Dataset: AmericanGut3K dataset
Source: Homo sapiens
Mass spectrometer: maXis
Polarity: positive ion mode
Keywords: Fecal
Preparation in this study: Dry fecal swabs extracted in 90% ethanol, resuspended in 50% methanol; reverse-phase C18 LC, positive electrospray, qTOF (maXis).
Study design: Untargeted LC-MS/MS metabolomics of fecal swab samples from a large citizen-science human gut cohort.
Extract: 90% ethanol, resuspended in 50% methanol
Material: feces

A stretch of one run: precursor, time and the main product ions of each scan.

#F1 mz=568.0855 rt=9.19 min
310.311 100.0,
282.280 93.3,
565.569 84.7,
566.566 63.2,
281.295 24.7,
299.306 22.8,
283.284 19.3,
327.337 17.2,
311.315 17.0,
328.339 10.4,
117.092 10.1,
175.134 9.1,
280.268 8.6,
298.275 6.9,
309.342 6.7,
282.235 5.8,
108.088 4.5,
565.337 4.5

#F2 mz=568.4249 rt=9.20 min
282.279 100.0,
310.312 84.7,
565.564 74.3,
566.569 49.0,
311.314 20.7,
299.307 19.8,
281.294 16.8,
283.285 14.2,
309.325 13.4,
327.334 12.7,
117.090 10.5,
175.133 10.4,
298.275 8.4,
312.324 6.8,
300.307 6.7,
204.154 6.5,
328.341 5.5,
548.529 5.0

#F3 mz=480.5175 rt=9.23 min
480.516 100.0,
123.117 14.9,
98.984 14.7,
465.389 11.9,
433.355 10.4,
99.987 9.7,
133.086 9.5,
256.270 9.0,
462.451 9.0,
150.134 7.5,
100.991 7.2,
432.350 7.0,
139.115 6.7,
245.224 6.7,
283.174 6.7,
478.279 6.7,
201.131 6.5,
228.269 6.5

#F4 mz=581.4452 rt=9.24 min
581.443 100.0,
227.201 16.6,
579.272 16.6,
228.885 14.8,
283.261 14.8,
175.154 13.9,
578.576 13.9,
327.750 13.5,
311.288 13.0,
297.322 12.3,
279.280 11.4,
342.228 10.8,
564.587 10.8,
547.429 10.2,
578.522 9.9,
233.186 9.6,
297.253 9.6,
338.298 9.6

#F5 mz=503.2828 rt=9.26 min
503.284 100.0,
457.281 24.9,
267.171 20.2,
334.961 15.1,
458.288 14.5,
500.364 11.8,
280.298 10.8,
371.160 10.8,
133.081 10.4,
431.369 10.1,
275.163 9.4,
81.073 8.1,
296.080 8.1,
175.127 7.7,
488.398 7.4,
161.094 7.1,
501.393 7.1,
500.521 6.4

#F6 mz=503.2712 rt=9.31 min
457.274 100.0,
483.341 80.4,
501.509 76.5,
490.556 74.5,
500.425 74.5,
176.069 64.7,
242.262 56.9,
474.806 54.9,
225.098 47.1,
443.270 47.1,
164.082 45.1,
441.313 45.1,
501.381 45.1,
207.135 43.1,
312.303 43.1,
181.086 41.2,
457.228 41.2,
227.208 33.3

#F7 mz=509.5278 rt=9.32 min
236.232 100.0,
284.294 66.2,
361.317 60.0,
507.324 60.0,
109.102 58.5,
468.796 55.4,
224.232 53.8,
237.254 52.3,
467.288 52.3,
157.121 49.2,
492.469 49.2,
255.230 47.7,
283.242 47.7,
264.270 46.2,
369.365 43.1,
284.184 41.5,
352.336 41.5,
215.157 38.5

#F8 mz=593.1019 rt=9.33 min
236.237 100.0,
576.574 92.2,
117.092 53.9,
264.270 35.0,
577.572 34.7,
254.248 30.4,
292.303 26.1,
175.133 24.8,
237.243 19.3,
558.558 19.3,
310.308 17.8,
233.175 13.5,
244.165 12.6,
590.362 11.7,
81.033 10.4,
186.126 9.6,
329.249 9.1,
447.298 8.4

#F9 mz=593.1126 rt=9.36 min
236.237 100.0,
576.571 55.9,
264.270 50.4,
117.090 31.8,
310.313 28.7,
254.254 22.9,
577.583 22.3,
282.281 14.8,
293.225 13.5,
327.341 12.7,
237.244 12.5,
312.321 12.3,
175.134 11.5,
176.135 10.5,
87.045 10.0,
233.168 9.8,
115.076 9.6,
224.235 9.4

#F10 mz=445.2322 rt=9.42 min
443.320 100.0,
296.347 29.6,
399.290 27.4,
399.244 26.6,
402.354 24.4,
400.239 20.7,
395.255 19.2,
443.393 18.5,
443.446 18.5,
385.354 17.8,
219.123 17.0,
397.297 14.1,
389.102 12.6

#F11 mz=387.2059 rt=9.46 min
387.200 100.0,
385.298 43.0,
341.203 16.9,
351.216 11.5,
324.291 11.1,
199.141 10.2,
242.111 8.9,
385.249 8.6,
225.048 8.3,
228.114 8.3,
137.135 7.6,
299.145 7.6,
283.168 7.3,
339.333 7.0,
385.466 7.0,
338.345 6.4

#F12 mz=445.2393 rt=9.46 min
445.241 100.0,
443.300 33.4,
443.336 27.3,
165.091 8.2,
181.951 7.7,
175.096 6.6,
93.068 6.4,
136.086 5.6,
341.211 5.4,
166.097 4.8,
399.227 4.3

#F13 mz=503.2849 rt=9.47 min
503.282 100.0,
501.345 27.0,
501.512 21.9,
436.362 9.6,
229.201 8.7,
320.270 7.6,
97.097 7.3,
126.101 7.3,
281.081 7.0,
477.414 7.0,
427.828 6.7,
457.281 6.7,
500.335 6.5,
393.865 6.2,
458.258 6.2,
458.290 5.9,
418.297 5.6,
471.257 5.1

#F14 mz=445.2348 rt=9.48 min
445.239 100.0,
443.334 50.1,
443.296 41.2,
429.088 11.5,
226.109 9.6,
405.978 9.6,
411.199 8.9,
129.072 8.3,
139.078 7.7,
307.125 7.3,
307.310 6.7,
341.009 6.7,
344.004 6.1,
399.234 6.1,
428.281 6.1,
438.697 6.1

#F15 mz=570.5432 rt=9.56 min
570.549 100.0,
568.563 85.4,
552.537 59.4,
553.540 43.8,
567.551 29.8,
284.289 27.6,
300.290 23.5,
551.520 22.9,
550.529 21.9,
109.098 17.1,
298.255 16.5,
246.234 15.9,
535.531 15.9,
266.292 15.6,
99.082 14.9,
254.280 14.3,
568.412 13.6,
567.496 13.0

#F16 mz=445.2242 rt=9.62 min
443.302 100.0,
443.333 78.3,
399.235 33.5,
238.031 21.7,
242.101 18.6,
342.362 18.6,
239.172 17.4,
244.879 16.8,
174.135 16.2,
191.141 16.2,
239.068 16.2,
155.130 15.5,
439.288 15.5,
400.231 14.3,
285.011 13.7,
425.319 13.0,
359.028 11.8

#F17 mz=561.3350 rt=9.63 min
559.382 100.0,
124.087 26.0,
282.280 21.5,
559.529 18.3,
515.323 11.1,
532.826 8.4,
558.554 7.2,
98.986 7.0,
115.025 6.6,
235.177 5.7,
531.536 5.7,
299.359 5.6,
559.277 5.6,
75.098 5.2,
436.393 5.2,
519.251 5.2,
283.263 5.0,
384.335 5.0

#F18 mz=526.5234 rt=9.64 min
523.600 100.0,
524.602 36.2,
508.507 16.7,
524.509 8.6,
190.905 8.3,
266.278 8.1,
299.253 6.9,
300.266 6.3,
524.331 5.3,
509.509 4.5,
507.514 4.2,
155.104 4.1,
270.315 4.1,
509.390 4.0

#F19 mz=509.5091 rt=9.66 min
254.246 100.0,
282.280 69.2,
509.505 57.7,
283.285 40.0,
506.534 29.2,
507.296 18.5,
121.107 16.9,
255.247 16.2,
265.254 16.2,
299.307 15.4,
253.260 14.6,
507.332 13.8,
125.138 13.1,
297.144 13.1,
248.253 12.7,
282.312 12.3,
258.285 11.2,
281.290 11.2

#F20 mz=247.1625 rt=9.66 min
124.088 100.0,
148.086 12.1,
247.161 11.6,
165.115 9.4,
125.072 7.0,
107.061 5.8

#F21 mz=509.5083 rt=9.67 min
509.501 100.0,
254.252 66.3,
282.279 60.4,
506.537 33.7,
247.245 21.4,
271.290 16.4,
281.295 15.6,
118.092 14.5,
507.528 13.1,
283.278 12.0,
89.061 11.1,
226.208 11.1,
421.233 11.1,
507.324 10.3,
213.190 8.6,
240.153 8.6,
391.222 8.6,
85.103 8.1

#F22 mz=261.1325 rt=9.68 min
261.132 100.0,
90.977 20.8,
259.294 10.7,
191.123 9.6,
189.070 9.0,
188.073 8.2,
217.044 8.2,
204.142 7.4

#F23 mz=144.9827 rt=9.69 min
121.967 100.0,
144.980 28.0,
131.965 10.8

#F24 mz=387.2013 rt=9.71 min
387.199 100.0,
385.255 31.0,
341.192 13.1,
205.189 6.5,
170.152 4.8,
304.973 4.8,
283.149 4.6,
105.069 4.4,
197.066 4.2

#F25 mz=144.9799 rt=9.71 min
121.967 100.0,
144.982 38.8,
131.961 26.2,
122.971 6.0,
121.911 5.2,
103.957 5.0

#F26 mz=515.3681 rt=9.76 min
512.559 100.0,
256.263 91.1,
171.138 85.3,
417.734 82.3,
457.344 79.4,
489.786 76.4,
301.275 73.5,
503.424 67.7,
236.194 64.7,
187.053 61.7,
339.106 61.7,
97.066 58.8,
188.074 55.9,
472.786 55.9,
513.182 55.9,
512.515 47.0

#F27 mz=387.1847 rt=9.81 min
341.194 100.0,
385.256 94.6,
371.238 69.1,
385.456 67.3,
89.059 54.6,
246.032 43.6,
385.296 40.0,
223.058 38.2

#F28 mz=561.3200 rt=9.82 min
559.375 100.0,
561.325 92.5,
559.520 26.2,
282.279 17.6,
515.324 14.9,
559.474 9.5,
393.171 8.8,
160.044 8.1,
559.589 8.1,
87.044 7.0,
194.088 7.0,
559.250 6.8,
160.100 6.5,
209.114 6.5,
558.393 6.3,
147.118 5.9,
457.222 5.9,
559.285 5.6

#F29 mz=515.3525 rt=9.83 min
515.356 100.0,
433.875 9.7,
512.522 8.0,
358.351 7.7,
469.319 7.3,
512.362 7.0,
472.336 6.8,
496.400 6.8,
159.136 6.5,
272.233 6.5,
513.307 6.5,
449.293 6.1,
221.221 5.8,
270.280 5.3,
439.815 5.1,
512.465 4.6,
512.756 4.6,
98.980 4.4

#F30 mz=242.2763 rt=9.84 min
85.101 100.0,
179.980 27.0

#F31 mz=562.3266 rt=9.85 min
559.380 100.0,
559.519 32.5,
562.329 29.4,
560.381 26.0,
310.314 23.5,
515.326 21.1,
559.577 15.9,
194.825 14.2,
95.087 13.5,
105.074 12.8,
300.299 12.5,
531.062 12.5,
559.004 12.5,
171.097 12.1,
480.324 12.1,
560.523 12.1,
560.485 11.8,
309.331 11.1

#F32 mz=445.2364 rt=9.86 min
445.243 100.0,
443.299 35.6,
443.341 34.0,
443.265 14.6,
399.232 11.9,
227.031 11.3,
427.245 8.8,
400.243 6.6,
161.056 4.7,
123.079 4.4

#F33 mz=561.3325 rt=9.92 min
561.324 100.0,
559.382 76.1,
559.517 12.0,
515.319 9.6,
300.154 8.7,
558.792 5.9,
395.206 5.2,
469.498 5.2,
474.266 5.0,
536.365 4.6,
558.358 4.6,
197.087 4.1,
367.353 4.1,
282.286 3.5,
289.167 3.5,
311.320 3.5,
558.515 3.3,
167.995 3.1

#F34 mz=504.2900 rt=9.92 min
457.278 100.0,
168.076 56.9,
502.323 55.7,
501.156 40.5,
126.028 36.7,
501.382 36.7,
289.743 35.4,
501.527 31.6,
431.320 30.4,
502.270 27.8,
281.157 26.6,
413.328 24.1,
400.245 20.3

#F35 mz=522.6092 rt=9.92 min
519.529 100.0,
520.580 85.0,
165.096 75.0,
520.499 66.7,
177.115 65.0,
83.088 61.7,
519.259 61.7,
264.260 60.0,
479.327 58.3,
223.200 56.7,
350.372 55.0,
480.319 55.0,
477.487 53.3,
227.203 46.7,
497.976 46.7,
237.037 43.3,
327.298 43.3,
503.305 43.3

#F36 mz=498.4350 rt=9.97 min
495.569 100.0,
498.431 39.9,
496.574 31.9,
87.045 17.3,
232.132 12.1,
190.089 9.1,
458.341 8.4,
494.575 8.0,
496.406 7.6,
481.296 7.1,
437.222 6.9,
388.691 6.0,
495.296 5.8,
155.023 5.4,
239.204 5.4,
328.015 5.4,
385.300 4.8,
496.532 4.8

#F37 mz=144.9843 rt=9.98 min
121.967 100.0,
144.984 41.7,
131.963 26.4

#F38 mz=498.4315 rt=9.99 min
495.571 100.0,
498.431 86.7,
496.572 32.9,
232.131 16.3,
496.450 10.0,
391.091 9.2,
399.244 9.2,
414.412 9.0,
474.293 9.0,
145.088 8.8,
85.099 8.1,
189.090 8.1,
232.111 7.6,
496.335 7.6,
81.069 6.4,
98.988 6.4,
342.831 6.2,
159.107 5.9

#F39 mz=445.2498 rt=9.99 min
443.302 100.0,
443.130 21.4,
401.223 19.8,
89.059 17.6,
107.962 17.6,
320.186 17.6,
442.958 14.5,
442.316 13.7,
398.671 12.2

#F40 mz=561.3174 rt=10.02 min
561.323 100.0,
559.382 86.0,
559.518 19.1,
264.272 15.0,
559.552 10.8,
458.276 8.8,
559.295 6.7,
559.597 6.7,
515.343 6.4,
280.288 6.0,
514.109 6.0,
311.133 5.8,
283.279 5.6,
557.546 5.6,
415.303 5.4,
194.210 5.2,
551.132 5.2,
282.278 5.0

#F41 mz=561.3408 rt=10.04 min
559.385 100.0,
559.566 12.8,
559.517 10.0,
516.329 9.6,
88.050 9.1,
515.305 8.7,
226.960 8.3,
228.168 8.0,
97.052 7.4,
558.360 7.4,
124.088 6.7,
457.275 6.7,
399.248 6.5,
435.359 6.5,
298.351 6.3,
385.209 6.3,
309.319 5.9,
559.622 5.9

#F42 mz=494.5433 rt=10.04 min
242.287 100.0,
122.913 95.7,
98.984 87.2,
232.133 76.6,
85.102 61.7,
233.130 61.7,
492.445 59.6,
287.971 57.5,
435.367 57.5,
414.072 55.3,
213.100 51.1,
255.252 51.1,
454.345 51.1,
270.327 46.8,
271.309 46.8,
245.069 40.4,
473.459 40.4,
391.879 34.1

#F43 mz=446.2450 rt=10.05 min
443.343 100.0,
446.240 97.4,
283.758 57.9,
399.239 52.6,
138.061 48.7,
111.039 39.5,
444.300 35.5,
388.985 34.2,
443.292 34.2,
399.296 31.6,
118.970 30.3,
400.243 26.3,
444.334 25.0,
441.703 23.7,
173.076 22.4,
444.452 22.4

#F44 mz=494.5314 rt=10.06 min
489.796 100.0,
492.510 91.2,
195.179 66.6,
412.291 64.9,
339.695 61.4,
250.968 59.6,
426.847 57.9,
190.870 56.1,
200.141 54.4,
256.256 54.4,
455.212 52.6,
87.047 49.1,
308.795 47.4,
492.257 43.9,
270.268 42.1,
214.075 40.3,
263.824 40.3,
309.813 40.3

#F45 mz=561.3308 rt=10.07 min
561.326 100.0,
559.385 46.9,
515.315 13.1,
282.280 8.9,
124.088 7.7,
559.592 7.5,
310.312 6.9,
185.075 6.2,
281.304 6.0,
558.555 5.3,
221.155 4.7,
522.978 4.6,
284.295 4.3,
515.629 4.3,
253.246 4.1,
89.049 3.8,
312.326 3.8,
102.055 3.3

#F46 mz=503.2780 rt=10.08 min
503.282 100.0,
457.280 23.7,
345.092 10.8,
373.014 10.8,
95.090 10.3,
500.451 10.3,
472.298 9.5,
117.087 8.4,
501.479 8.4,
458.295 7.4,
501.512 7.4,
484.404 7.1,
397.375 6.3,
501.371 6.3,
501.340 6.1,
501.678 5.8,
400.242 5.5,
418.997 4.7

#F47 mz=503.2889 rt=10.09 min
503.284 100.0,
457.276 18.2,
501.373 7.3,
500.483 6.2,
500.442 6.0,
287.146 5.2,
311.300 5.1,
501.334 4.7,
399.232 4.5,
500.411 4.5,
412.276 4.1,
437.233 3.9,
501.515 3.7,
204.981 3.4,
459.296 3.4,
500.364 3.0

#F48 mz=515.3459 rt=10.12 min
469.335 100.0,
368.051 72.9,
513.352 70.8,
151.080 56.3,
381.802 56.3,
395.156 52.1,
414.000 50.0,
489.799 50.0,
513.541 47.9,
411.278 43.7,
117.957 39.6,
512.372 39.6,
512.530 39.6,
476.986 37.5,
481.259 35.4

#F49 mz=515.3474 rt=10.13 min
515.351 100.0,
469.305 14.6,
304.266 12.8,
237.151 11.7,
513.374 10.8,
513.486 7.0,
512.501 6.4,
124.040 4.7,
513.082 4.7,
513.413 4.7

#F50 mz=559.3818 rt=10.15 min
559.383 100.0,
125.091 8.9,
538.848 8.2,
87.028 8.0,
491.972 8.0,
556.463 8.0,
87.047 7.7,
413.499 7.5,
553.686 7.5,
318.300 7.3,
177.112 6.4,
209.026 6.1,
513.360 6.1,
81.072 5.9,
293.112 5.9,
479.323 5.9,
543.462 5.9,
557.503 5.9

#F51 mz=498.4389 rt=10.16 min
495.569 100.0,
496.575 14.9,
383.122 8.2,
87.046 6.5,
453.319 6.3,
496.523 6.0,
365.319 5.8,
481.048 5.2,
155.014 4.4,
435.343 4.3,
495.328 4.1,
251.039 4.0

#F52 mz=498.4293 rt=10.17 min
495.569 100.0,
498.427 38.6,
496.567 24.3,
232.134 12.9,
233.145 7.2,
495.484 5.9,
203.094 5.0,
495.305 4.7,
398.404 4.5,
88.048 4.4,
98.985 4.2,
297.154 4.0

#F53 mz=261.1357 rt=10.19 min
136.111 100.0,
177.093 100.0,
189.053 100.0,
138.104 97.0,
175.068 97.0,
202.082 93.9,
184.102 87.9,
232.153 78.8,
165.091 75.8,
149.062 72.7,
147.078 69.7

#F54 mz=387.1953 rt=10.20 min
387.200 100.0,
341.205 17.2,
385.292 16.8,
287.270 5.0,
193.157 4.8,
343.193 4.4,
296.185 4.0,
322.312 3.6

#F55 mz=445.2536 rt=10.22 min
399.246 100.0,
443.300 87.8,
443.345 56.1,
213.176 53.7,
157.093 46.3,
443.076 41.4,
398.987 36.6,
431.262 34.1,
303.287 32.9,
443.442 29.3,
283.154 28.1,
234.178 25.6,
429.402 25.6,
443.144 25.6,
399.881 23.2,
442.359 20.7,
438.761 19.5

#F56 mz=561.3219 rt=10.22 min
561.324 100.0,
559.383 98.7,
541.557 13.1,
559.521 12.9,
559.628 11.6,
515.320 10.3,
558.299 10.1,
246.095 9.0,
90.062 8.5,
392.926 7.7,
503.258 7.5,
309.336 7.2,
278.247 7.0,
295.174 6.7,
513.346 6.7,
399.226 6.4,
330.851 6.2,
323.250 5.9

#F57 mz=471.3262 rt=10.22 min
471.331 100.0,
404.978 15.2,
135.115 9.4,
200.094 9.1,
423.311 9.1,
90.977 6.8,
469.367 5.8,
469.533 5.5

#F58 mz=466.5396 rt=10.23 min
466.533 100.0,
349.160 8.1,
107.087 7.7,
133.085 7.3,
462.348 6.6,
122.102 6.2,
360.664 5.8,
464.325 4.9,
240.155 4.7,
370.180 4.7,
451.328 4.7,
407.236 4.5,
421.349 4.3,
406.232 4.1,
168.000 3.6,
239.143 3.4

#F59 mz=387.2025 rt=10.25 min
387.200 100.0,
385.254 33.7,
341.188 20.9,
109.100 10.6,
184.892 8.4,
385.291 8.4,
89.056 7.2,
372.233 7.0,
325.216 5.0

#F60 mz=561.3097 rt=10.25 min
559.377 100.0,
559.503 24.6,
515.320 19.8,
175.157 19.0,
265.262 13.3,
559.632 12.5,
559.806 11.7,
282.273 11.3,
513.355 11.3,
165.093 9.7,
313.187 8.9,
432.357 8.5,
519.428 7.3

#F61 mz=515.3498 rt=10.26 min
515.355 100.0,
512.467 13.1,
513.388 13.1,
512.507 12.0,
133.088 10.0,
469.305 7.5,
270.279 7.1,
445.025 6.2,
209.085 5.8,
256.264 5.5,
355.075 5.5,
409.305 5.5,
177.103 5.3,
287.255 4.9,
227.176 4.0,
334.834 4.0,
510.821 3.5

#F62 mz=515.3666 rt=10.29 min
513.513 100.0,
496.993 61.8,
147.120 60.0,
384.901 54.5,
145.069 50.9,
479.326 47.3,
499.505 47.3,
238.968 45.5,
291.804 45.5,
513.385 45.5,
198.113 43.6,
493.069 43.6,
433.343 41.8,
513.475 41.8,
292.078 40.0,
512.380 40.0,
512.446 40.0,
249.114 38.2

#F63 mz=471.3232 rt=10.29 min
471.324 100.0,
173.025 9.5,
426.315 8.0,
380.273 7.5,
342.205 7.0,
345.132 6.5,
273.245 5.7,
468.536 5.2

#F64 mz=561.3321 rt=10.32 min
559.379 100.0,
561.326 79.4,
559.525 20.6,
515.319 19.3,
558.556 13.8,
282.285 8.8,
559.283 7.4,
391.343 6.4,
292.983 6.3,
457.283 6.1,
547.531 6.1,
559.583 5.9,
197.118 5.7,
322.225 5.7,
546.392 5.5,
298.273 5.2,
558.356 5.2,
245.049 4.4

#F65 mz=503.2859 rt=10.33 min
503.286 100.0,
501.344 11.7,
465.007 10.9,
501.468 10.7,
366.956 9.5,
179.085 7.5,
500.332 7.5,
298.232 7.0,
281.165 6.7,
501.279 6.7,
501.381 6.5,
97.100 6.2,
415.247 5.5,
457.284 5.5,
483.375 4.7,
486.405 4.7,
419.065 4.5,
500.465 4.2

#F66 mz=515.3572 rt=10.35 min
515.363 100.0,
512.522 12.5,
479.326 8.6,
194.979 8.4,
149.094 7.9,
348.186 7.6,
512.381 7.1,
141.167 6.4,
489.800 6.1,
513.535 5.9,
469.252 5.7,
513.413 5.7,
377.306 5.2,
431.231 5.2,
259.265 4.7,
293.305 4.7,
284.261 4.4,
158.960 4.2

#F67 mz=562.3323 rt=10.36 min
559.384 100.0,
562.336 58.8,
282.279 41.6,
560.390 38.5,
559.520 37.4,
515.317 32.3,
247.250 21.8,
560.510 18.7,
310.309 18.3,
488.514 11.3,
431.435 10.9,
559.291 10.5,
379.184 10.1,
537.788 10.1,
327.320 9.7,
556.433 8.6,
171.108 7.8,
280.270 7.8

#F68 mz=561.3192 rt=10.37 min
559.383 100.0,
559.523 35.5,
282.277 11.1,
374.651 9.5,
515.324 9.0,
165.107 6.1,
471.535 6.1,
95.082 5.9,
97.063 5.9,
444.952 5.9,
313.293 5.7,
394.955 5.5,
428.988 4.8,
483.889 4.8,
559.299 4.8,
332.886 4.4,
521.776 4.2,
558.355 4.2

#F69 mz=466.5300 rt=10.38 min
466.533 100.0,
133.086 22.7,
267.154 18.9,
211.042 12.4,
407.177 8.9,
351.159 7.9,
407.240 7.2,
263.203 6.9,
408.190 6.9,
414.994 5.8,
433.321 5.5

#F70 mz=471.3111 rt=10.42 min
468.543 100.0,
353.173 87.0,
348.226 68.5,
469.346 53.7,
119.060 50.0,
427.258 50.0,
468.313 48.1,
468.352 46.3,
334.966 40.7,
430.963 40.7,
283.260 37.0,
466.038 31.5,
467.481 29.6

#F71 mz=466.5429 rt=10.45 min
466.539 100.0,
464.310 9.8,
210.013 7.8,
149.133 6.7,
464.521 6.2,
275.103 6.0,
347.208 5.8,
267.143 5.1,
421.354 5.1,
198.080 4.9,
283.180 4.2,
464.103 4.2,
284.115 3.6

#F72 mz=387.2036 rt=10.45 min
387.198 100.0,
385.250 24.2,
157.015 8.3,
241.109 6.3,
385.291 6.1,
318.956 5.8,
384.398 5.0,
278.020 4.7,
385.650 4.7,
352.399 4.4

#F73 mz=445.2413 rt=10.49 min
445.242 100.0,
443.331 16.4,
443.301 14.2,
291.154 8.2,
123.043 5.1,
371.234 5.1,
381.272 4.6,
208.963 4.4,
284.176 4.4,
376.319 4.3,
442.435 4.3,
403.187 4.1,
443.255 4.1,
404.980 3.6,
409.402 3.4,
424.376 3.2,
425.320 3.2,
400.240 3.1

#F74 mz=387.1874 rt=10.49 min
385.296 100.0,
385.250 90.0,
341.189 33.8,
346.973 19.2,
89.061 17.7,
289.099 16.9,
304.980 14.6,
371.225 13.1,
372.240 13.1,
381.237 13.1,
177.105 12.3,
339.385 12.3

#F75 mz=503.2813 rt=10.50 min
503.281 100.0,
501.338 13.6,
501.515 10.8,
457.291 9.4,
478.935 8.0,
458.284 7.3,
415.023 6.8,
389.387 6.1,
220.024 5.9,
239.123 5.6,
501.775 4.9,
501.296 4.7,
399.237 4.5,
459.316 4.2,
500.479 4.2,
369.148 4.0

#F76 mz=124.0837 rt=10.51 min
116.907 100.0,
85.020 95.8
